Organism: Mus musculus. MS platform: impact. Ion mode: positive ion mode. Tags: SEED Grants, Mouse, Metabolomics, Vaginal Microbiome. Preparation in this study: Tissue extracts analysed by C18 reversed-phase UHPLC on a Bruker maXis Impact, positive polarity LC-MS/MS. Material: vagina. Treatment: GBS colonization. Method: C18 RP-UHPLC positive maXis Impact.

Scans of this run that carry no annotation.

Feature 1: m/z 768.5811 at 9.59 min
146.9811 67
184.0737 100
226.9484 11
341.3058 14
551.5091 12
563.5438 16
577.5244 11
627.5321 44
628.5377 20
697.4772 17
709.5151 51
710.5111 18
723.4960 14
756.5507 24
766.1768 16
766.5075 43
766.8434 22
768.5901 47

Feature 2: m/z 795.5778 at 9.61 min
86.0974 16
146.9813 100
184.0725 97
577.5193 13
599.5029 18
600.5043 10
603.5401 12
613.4905 12
625.5204 26
626.5215 12
723.4936 29
724.5005 13
737.4779 11
749.5063 26
750.5101 13
782.5659 49
783.5713 24
784.5772 10

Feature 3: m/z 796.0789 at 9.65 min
86.0964 12
146.9815 100
184.0727 65
577.5112 9
599.4988 19
603.5339 16
613.4839 15
625.5203 22
626.5174 11
723.4941 25
724.5020 11
737.4781 9
749.5095 25
750.5098 16
782.5690 48
783.5694 16
793.5051 25
794.5092 14

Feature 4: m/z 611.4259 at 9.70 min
184.0732 18
255.2284 6
283.2631 14
611.4254 100

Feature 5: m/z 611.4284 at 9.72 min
184.0727 5
283.2658 10
609.4545 3
611.4242 100

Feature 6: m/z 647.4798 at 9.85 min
232.9088 5
335.2193 9
644.1038 10
644.4167 10
645.4638 8
645.4954 9
647.4875 100

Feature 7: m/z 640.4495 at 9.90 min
283.2642 11
311.2922 5
430.8504 4
638.7462 6
640.4456 100

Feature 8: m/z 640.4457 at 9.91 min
283.2616 5
311.2931 3
638.7409 4
640.4456 100

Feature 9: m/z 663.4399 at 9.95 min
158.9631 7
226.9503 9
283.2638 70
311.2950 100
660.4173 6
661.4749 7
663.4403 62

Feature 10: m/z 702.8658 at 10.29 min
90.9771 13
158.9635 20
184.0732 10
226.9513 100
294.9408 5
362.9254 8
430.9146 6
698.9925 8
699.4883 22
699.9984 11
700.5120 8

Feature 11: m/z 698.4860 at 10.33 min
90.9777 7
119.0838 4
158.9616 11
226.9514 48
311.2943 100
312.3018 31
362.9243 8
696.6544 35
696.8002 4
698.4864 76

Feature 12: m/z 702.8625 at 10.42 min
158.9637 20
184.0736 5
226.9516 100
227.9550 4
294.9403 6
362.9263 12
430.9175 4
698.9896 4
699.4191 6
699.4923 10
699.9831 3
700.4002 4
700.4406 4
700.5173 4

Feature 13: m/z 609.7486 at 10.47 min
226.9533 6
609.7480 100

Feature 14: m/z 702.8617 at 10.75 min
90.9779 4
129.9870 2
158.9630 19
226.9502 100
227.9578 3
228.9558 3
265.9629 5
294.9423 6
362.9282 14
430.9061 4

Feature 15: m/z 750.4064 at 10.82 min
158.9644 4
283.2600 5
311.2973 5
709.2820 5
709.3816 100
710.2884 3
710.3859 42
711.3807 57
712.3807 22
713.3942 2

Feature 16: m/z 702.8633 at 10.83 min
90.9763 6
158.9630 25
226.9515 100
227.9520 6
265.9646 5
294.9399 6
362.9283 14
430.9132 10
645.3691 7
646.3808 3

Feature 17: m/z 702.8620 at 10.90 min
90.9763 11
158.9640 23
184.0743 2
226.9509 100
227.9535 3
265.9602 3
294.9375 6
362.9285 16
430.9161 4

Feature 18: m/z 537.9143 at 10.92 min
90.9750 7
129.9882 25
158.9639 13
197.9764 9
226.9502 5
252.2685 9
256.2658 3
264.2686 100
265.2736 17
265.9621 9
282.2790 17
283.2815 2
536.3398 3

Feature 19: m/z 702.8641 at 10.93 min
90.9780 4
158.9644 23
184.0714 2
226.9509 100
227.9529 4
265.9651 3
294.9397 5
362.9268 19
430.9144 7

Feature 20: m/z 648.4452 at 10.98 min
90.9776 4
158.9644 11
226.9515 23
242.9249 5
243.9429 8
645.6714 5
648.4460 100

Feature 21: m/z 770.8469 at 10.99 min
90.9766 4
158.9656 15
195.0010 2
226.9504 100
265.9596 7
294.9388 5
362.9272 19
363.9266 2
430.9067 8
727.4707 3

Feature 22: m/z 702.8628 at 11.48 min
90.9771 8
158.9637 24
226.9508 100
227.9540 4
294.9374 4
362.9248 14
430.9149 6

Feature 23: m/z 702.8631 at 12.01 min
90.9767 6
158.9628 16
226.9511 100
227.9539 3
294.9356 5
362.9264 14
430.9135 5

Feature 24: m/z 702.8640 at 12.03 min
90.9772 9
158.9635 21
226.9506 100
227.9565 3
294.9379 7
362.9273 15
363.9262 2
430.9135 9

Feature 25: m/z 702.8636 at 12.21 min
90.9771 10
158.9637 21
184.0740 4
226.9512 100
227.9569 2
288.9226 4
294.9377 6
362.9261 13
430.9119 4
